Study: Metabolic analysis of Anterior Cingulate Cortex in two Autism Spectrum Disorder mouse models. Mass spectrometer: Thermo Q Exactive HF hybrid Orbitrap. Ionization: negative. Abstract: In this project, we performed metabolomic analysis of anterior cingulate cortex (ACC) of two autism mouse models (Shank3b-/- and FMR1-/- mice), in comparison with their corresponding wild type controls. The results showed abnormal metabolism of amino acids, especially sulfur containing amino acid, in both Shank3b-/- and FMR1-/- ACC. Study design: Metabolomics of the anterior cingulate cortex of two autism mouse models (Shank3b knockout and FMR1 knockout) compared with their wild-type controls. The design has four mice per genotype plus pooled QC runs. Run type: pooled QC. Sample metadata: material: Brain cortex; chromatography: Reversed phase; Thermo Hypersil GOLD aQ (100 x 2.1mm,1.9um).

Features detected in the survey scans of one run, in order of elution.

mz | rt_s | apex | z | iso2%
691.8211 | 32 | 1.8e5 | - | -
522.8317 | 32 | 1.8e5 | - | -
514.8590 | 32 | 1.8e5 | - | -
523.8298 | 32 | 1.8e5 | 1 | -
633.7986 | 32 | 1.8e5 | - | -
690.8240 | 32 | 1.7e5 | - | -
559.8673 | 32 | 1.7e5 | - | -
518.8535 | 32 | 1.7e5 | 1 | -
754.7708 | 32 | 1.7e5 | - | -
605.8036 | 32 | 1.6e5 | - | -
888.7183 | 32 | 1.6e5 | - | -
564.8964 | 32 | 1.6e5 | 1 | -
550.8273 | 32 | 1.6e5 | - | -
768.7863 | 32 | 1.5e5 | - | -
735.7572 | 32 | 1.5e5 | 1 | 64
804.7687 | 32 | 1.5e5 | - | -
810.7587 | 32 | 1.5e5 | - | -
742.8050 | 32 | 1.5e5 | - | -
561.8638 | 32 | 1.5e5 | - | -
958.7260 | 32 | 1.4e5 | - | -
640.7713 | 32 | 1.4e5 | - | -
741.8050 | 32 | 1.4e5 | - | -
618.8214 | 32 | 1.4e5 | - | -
739.7541 | 32 | 1.4e5 | 1 | -
887.7229 | 32 | 1.4e5 | - | -
680.8368 | 32 | 1.3e5 | - | -
816.7344 | 32 | 1.3e5 | 1 | 49
606.8012 | 32 | 1.3e5 | - | -
742.7525 | 32 | 1.3e5 | - | -
813.7529 | 32 | 1.3e5 | 1 | 71
608.7981 | 32 | 1.3e5 | - | -
625.8086 | 32 | 1.2e5 | - | -
660.7218 | 32 | 1.2e5 | - | -
809.7589 | 32 | 1.2e5 | - | -
626.8071 | 32 | 1.1e5 | - | -
558.8677 | 32 | 1.1e5 | - | -
871.7081 | 32 | 1.1e5 | - | -
769.7462 | 32 | 1.1e5 | - | -
562.8453 | 32 | 1.1e5 | - | -
695.8151 | 32 | 1.0e5 | - | -
